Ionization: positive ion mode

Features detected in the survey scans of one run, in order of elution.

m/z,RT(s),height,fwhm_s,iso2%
522.487,1062,4.3e1,9,-
692.683,1062,4.2e1,5,-
631.575,1062,3.8e1,6,-
612.538,1062,2.6e1,5,-
542.558,1062,2.3e1,7,-
514.533,1062,1.9e1,3,-
616.566,1063,6.4e1,16,-
568.566,1063,6.1e1,8,-
603.547,1063,4.9e1,10,-
567.560,1063,4.7e1,4,-
510.496,1063,4.5e1,10,-
563.512,1063,4.5e1,7,-
607.598,1063,4.3e1,5,-
526.519,1063,4.0e1,8,-
585.500,1063,3.4e1,10,-
714.672,1063,3.1e1,3,-
584.603,1063,2.7e1,3,-
542.446,1063,2.4e1,5,-
147.985,1063,2.0e1,13,-
484.475,1063,1.8e1,5,-
749.555,1063,1.5e1,5,-
787.635,1063,1.5e1,4,-
470.456,1063,1.4e1,3,-
619.594,1063,3.7e1,7,-
523.485,1063,3.4e1,5,-
645.596,1063,3.1e1,3,-
706.701,1063,3.0e1,5,-
504.437,1063,1.7e1,3,-
536.502,1064,5.6e1,6,-
554.550,1064,5.4e1,15,-
635.619,1064,5.3e1,5,-
676.663,1064,5.1e1,8,-
589.540,1064,4.8e1,5,-
643.583,1064,2.8e1,5,-
629.548,1064,2.7e1,4,-
735.517,1064,1.6e1,5,-
604.578,1064,6.5e1,4,-
610.613,1064,6.4e1,8,-
662.645,1064,6.1e1,8,-
633.614,1064,4.2e1,5,-
537.506,1064,3.7e1,3,-
570.471,1064,3.2e1,3,-
627.532,1064,3.2e1,5,-
709.503,1064,2.3e1,3,-
686.452,1064,2.2e1,6,-
528.543,1064,2.0e1,8,-
581.574,1065,4.2e1,4,-
546.480,1065,3.5e1,3,-
691.680,1065,2.6e1,5,-
597.502,1065,2.4e1,7,-
331.214,1065,1.5e1,4,-
664.650,1065,4.8e1,5,-
574.535,1065,4.7e1,6,-
672.614,1065,4.5e1,4,-
719.547,1065,3.7e1,6,-
656.605,1065,3.5e1,6,-
508.470,1065,3.3e1,6,-
494.460,1065,2.5e1,4,-
764.516,1065,2.4e1,4,-
410.361,1065,1.9e1,5,-
399.305,1065,1.8e1,5,-
646.627,1066,5.3e1,4,-
560.501,1066,3.9e1,4,-
704.693,1066,3.7e1,4,-
613.532,1066,3.5e1,8,-
643.569,1066,2.6e1,4,-
366.318,1066,1.8e1,6,-
484.386,1066,1.7e1,4,-
660.626,1067,6.3e1,13,-
624.624,1067,5.4e1,6,-
591.551,1067,5.0e1,3,-
548.503,1067,4.4e1,9,-
401.284,1067,3.6e1,4,-
523.495,1067,2.7e1,4,-
558.487,1067,2.6e1,4,-
528.420,1067,2.5e1,9,-
685.421,1067,2.3e1,4,-
721.529,1067,2.1e1,2,-
644.600,1067,4.6e1,4,-
145.986,1067,3.9e1,10,-
524.514,1067,3.7e1,3,-
556.578,1067,3.2e1,3,-
763.507,1067,3.2e1,5,-
519.458,1067,2.6e1,3,-
518.467,1067,2.0e1,4,-
611.505,1067,1.9e1,3,-
745.564,1067,1.7e1,6,-
573.498,1068,3.8e1,8,-
673.638,1068,2.0e1,5,-
597.604,1068,3.4e1,11,-
443.809,1069,5.0e1,4,-
190.982,1069,6.5e1,4,-
375.790,1069,6.4e1,3,-
310.889,1069,6.1e1,2,-
271.889,1070,6.3e1,4,-
389.810,1070,3.4e1,3,-
230.870,1070,2.0e1,3,-
259.881,1071,6.1e1,3,-
158.002,1071,5.7e1,4,-
108.961,1071,2.5e1,3,-
